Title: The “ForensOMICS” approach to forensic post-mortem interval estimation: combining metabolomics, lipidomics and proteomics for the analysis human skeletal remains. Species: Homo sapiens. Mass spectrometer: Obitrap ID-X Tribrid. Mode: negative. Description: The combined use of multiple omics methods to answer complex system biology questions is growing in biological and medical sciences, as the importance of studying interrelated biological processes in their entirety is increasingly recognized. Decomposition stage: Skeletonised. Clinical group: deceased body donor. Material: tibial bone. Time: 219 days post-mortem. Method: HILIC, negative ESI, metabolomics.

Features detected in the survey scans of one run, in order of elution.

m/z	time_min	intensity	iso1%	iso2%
654.463	2.86	3.8e4	-	-
775.180	2.86	3.7e4	-	-
477.156	2.86	3.6e4	-	-
397.087	2.86	3.4e4	-	-
776.180	2.86	3.4e4	73	-
405.335	2.86	2.8e4	-	-
475.305	2.86	2.7e4	-	-
489.320	2.87	9.8e4	42	-
481.424	2.87	7.5e4	36	-
600.374	2.87	6.8e4	-	-
578.512	2.87	4.1e4	-	-
551.466	2.87	3.7e4	-	-
661.398	2.87	3.6e4	-	-
580.528	2.87	3.5e4	-	-
613.521	2.88	1.5e5	39	20
511.174	2.88	9.3e4	49	-
563.502	2.88	7.1e4	33	-
547.482	2.88	6.2e4	34	-
685.450	2.88	4.8e4	-	-
521.323	2.88	4.6e4	-	-
638.385	2.88	4.5e4	-	-
705.370	2.88	4.4e4	-	-
650.366	2.88	4.3e4	-	-
431.191	2.88	4.0e4	-	-
404.289	2.88	3.8e4	-	-
443.315	2.88	3.2e4	-	-
644.381	2.88	3.2e4	-	-
369.157	2.89	1.3e5	25	-
559.482	2.89	1.2e5	44	-
730.436	2.89	1.2e5	-	-
553.354	2.89	1.1e5	32	-
653.461	2.89	9.8e4	-	-
772.483	2.89	6.5e4	-	-
570.337	2.89	5.6e4	-	-
434.326	2.89	5.3e4	-	-
590.279	2.89	5.3e4	-	-
495.362	2.89	3.2e4	-	-
737.505	2.89	3.2e4	-	-
537.199	2.89	3.1e4	-	-
528.164	2.89	3.0e4	-	-
557.466	2.89	2.9e4	-	-
495.151	2.89	2.8e4	-	-
728.609	2.89	2.8e4	-	-
612.247	2.89	2.8e4	-	-
493.153	2.89	2.7e4	-	-
604.460	2.90	6.1e4	38	-
1131.580	2.90	5.2e4	63	47
825.104	2.90	5.1e4	48	-
908.514	2.90	5.0e4	97	-
500.344	2.90	3.8e4	-	-
1104.968	2.90	3.8e4	-	-
669.493	2.90	3.7e4	-	-
806.623	2.90	3.7e4	-	-
1158.599	2.90	3.7e4	63	-
786.611	2.90	3.6e4	-	-
475.155	2.90	2.7e4	-	-
689.392	2.90	2.7e4	-	-
607.438	2.91	1.0e5	-	-
388.305	2.91	6.2e4	-	-
617.476	2.91	6.1e4	46	-
683.420	2.91	5.9e4	-	-
367.320	2.91	3.7e4	-	-
686.427	2.91	3.6e4	-	-
625.259	2.91	3.0e4	-	-
643.374	2.91	2.8e4	-	-
451.308	2.92	9.2e4	36	-
527.286	2.92	9.2e4	-	-
993.568	2.92	5.7e4	72	-
567.086	2.92	5.3e4	42	-
710.469	2.92	4.9e4	-	-
452.860	2.92	4.5e4	-	-
448.848	2.92	3.0e4	-	-
617.516	2.92	3.0e4	-	-
471.157	2.92	2.7e4	-	-
744.420	2.93	1.4e5	45	16
644.445	2.93	3.8e4	-	-
366.086	2.93	3.5e4	-	-
734.392	2.93	3.2e4	-	-
493.424	2.93	3.0e4	-	-
370.294	2.93	2.7e4	-	-
467.318	2.94	1.4e5	31	-
407.351	2.94	1.2e5	27	-
479.318	2.94	1.1e5	33	-
731.439	2.94	7.2e4	-	-
797.525	2.94	5.8e4	45	-
688.389	2.94	4.6e4	-	-
477.357	2.94	4.0e4	-	-
608.469	2.94	3.3e4	-	-
566.359	2.94	3.1e4	-	-
598.396	2.94	2.8e4	-	-
807.456	2.95	5.9e4	76	-
821.597	2.95	3.4e4	64	-
711.468	2.96	3.0e4	-	-
387.095	2.97	6.8e4	26	-
719.494	2.97	5.5e4	-	-
387.201	2.97	4.9e4	-	-
569.451	2.97	3.7e4	-	-
835.167	2.97	2.7e4	-	-
665.509	2.98	1.3e5	53	-
637.478	2.98	6.4e4	42	-
